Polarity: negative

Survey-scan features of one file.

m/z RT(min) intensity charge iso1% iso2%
260.863 18.70 3.0e0 - - -
498.724 18.70 2.0e0 - - -
145.934 18.71 1.3e1 - - -
152.899 18.71 1.2e1 - - -
160.893 18.71 1.0e1 - - -
183.016 18.72 2.1e1 - - -
262.854 18.72 1.9e1 - - -
116.934 18.72 1.6e1 - - -
352.858 18.72 1.3e1 - - -
162.931 18.72 1.0e1 - - -
114.938 18.73 3.0e0 - - -
469.777 18.74 1.0e1 - - -
504.712 18.74 3.0e0 - - -
146.896 18.75 7.1e0 - - -
161.893 18.75 6.1e0 - - -
178.982 18.76 1.0e1 - - -
455.772 18.76 4.1e0 - - -
103.920 18.76 1.8e1 - - -
104.928 18.76 3.0e0 - - -
621.677 18.77 4.1e0 - - -
173.875 18.79 2.1e1 - - -
206.916 18.80 4.1e0 - - -
568.719 18.80 2.0e0 - - -
673.611 18.80 2.0e0 - - -
156.895 18.81 1.0e1 - - -
391.793 18.82 3.0e0 - - -
150.912 18.83 6.5e0 - - -
356.801 18.83 2.0e0 - - -
161.886 18.84 5.9e0 - - -
103.951 18.84 4.1e0 - - -
263.873 18.85 1.9e1 - - -
178.978 18.85 1.0e1 - - -
352.861 18.85 8.1e0 - - -
100.953 18.85 4.1e0 - - -
350.866 18.85 4.1e0 - - -
182.949 18.85 3.0e0 - - -
118.993 18.86 1.3e1 - - -
101.944 18.86 4.1e0 - - -
332.775 18.86 2.0e0 - - -
190.928 18.87 2.7e1 - - -
183.014 18.87 1.8e1 - - -
102.949 18.87 3.9e1 - - -
134.986 18.88 1.5e1 - - -
469.774 18.88 1.1e1 - - -
129.882 18.88 5.1e0 - - -
140.901 18.88 5.1e0 - - -
117.937 18.89 4.6e0 - - -
270.862 18.89 4.1e0 - - -
495.747 18.89 2.0e0 - - -
162.986 18.90 1.8e1 - - -
525.693 18.91 4.1e0 - - -
206.975 18.92 2.1e1 - - -
307.856 18.92 2.1e1 - - -
162.892 18.92 1.5e1 - - -
210.959 18.92 6.1e0 - - -
683.626 18.92 3.0e0 - - -
143.896 18.92 4.1e0 - - -
206.912 18.92 4.1e0 - - -
142.943 18.93 5.1e0 - - -
205.909 18.93 2.0e0 - - -
218.874 18.94 1.4e1 - - -
134.991 18.95 1.3e1 - - -
145.870 18.97 2.0e0 - - -
117.943 18.98 3.0e0 - - -
197.901 18.98 3.0e0 - - -
174.885 18.98 1.1e1 - - -
102.951 19.00 4.1e1 - - -
104.935 19.00 4.1e0 - - -
115.926 19.00 4.1e0 - - -
118.939 19.00 3.0e0 - - -
105.937 19.01 5.1e0 - - -
100.934 19.02 4.1e0 - - -
152.900 19.03 1.2e1 - - -
134.984 19.03 9.7e0 - - -
206.914 19.03 4.5e0 - - -
305.868 19.03 2.0e0 - - -
103.923 19.03 1.0e1 - - -
151.925 19.04 5.1e0 - - -
162.982 19.05 2.3e1 - - -
146.940 19.05 2.1e1 - - -
173.871 19.06 2.5e1 - - -
183.021 19.06 1.4e1 - - -
174.948 19.06 3.0e0 - - -
134.991 19.07 1.4e1 - - -
234.863 19.08 2.0e0 - - -
159.895 19.09 9.1e0 - - -
226.875 19.09 2.0e0 - - -
178.976 19.09 1.3e1 - - -
134.870 19.09 7.6e0 - - -
118.992 19.10 1.2e1 - - -
469.781 19.10 1.1e1 - - -
150.916 19.10 6.1e0 - - -
352.859 19.11 1.0e1 - - -
145.933 19.12 9.1e0 - - -
103.948 19.12 3.2e0 - - -
263.869 19.14 9.1e0 - - -
102.947 19.14 3.8e1 - - -
190.933 19.15 2.4e1 - - -
217.864 19.16 1.4e1 - - -
161.891 19.16 1.1e1 - - -
103.920 19.16 1.1e1 - - -
101.940 19.17 5.1e0 - - -
136.915 19.18 6.1e0 - - -
533.721 19.18 2.0e0 - - -
158.892 19.20 1.0e1 - - -
117.931 19.20 6.0e0 - - -
125.873 19.20 5.1e0 - - -
541.712 19.20 6.9e0 - - -
134.864 19.20 6.1e0 - - -
162.984 19.21 1.6e1 - - -
178.982 19.22 9.1e0 - - -
183.014 19.23 1.6e1 - - -
146.888 19.23 6.7e0 - - -
245.807 19.23 2.0e0 - - -
118.944 19.24 5.1e0 - - -
172.879 19.24 3.0e0 - - -
146.940 19.25 1.7e1 - - -
152.892 19.25 7.1e0 - - -
150.916 19.25 6.1e0 - - -
568.693 19.25 4.1e0 - - -
163.917 19.26 3.0e0 - - -
138.010 19.27 4.1e0 - - -
144.900 19.27 3.0e0 - - -
114.940 19.27 2.0e0 - - -
178.980 19.28 1.4e1 - - -
615.701 19.28 3.0e0 - - -
300.872 19.29 4.1e0 - - -
379.770 19.29 4.1e0 - - -
183.018 19.30 1.2e1 - - -
159.893 19.31 1.1e1 - - -
216.869 19.31 3.2e0 - - -
102.950 19.32 3.1e1 - - -
103.919 19.32 1.5e1 - - -
230.863 19.32 2.0e0 - - -
101.938 19.33 5.1e0 - - -
128.928 19.33 3.0e0 - - -
217.865 19.36 1.5e1 - - -
134.868 19.36 7.1e0 - - -
210.947 19.36 4.1e0 - - -
156.899 19.38 9.1e0 - - -
183.014 19.40 1.4e1 - - -
165.899 19.40 4.1e0 - - -
352.845 19.42 3.0e0 - - -
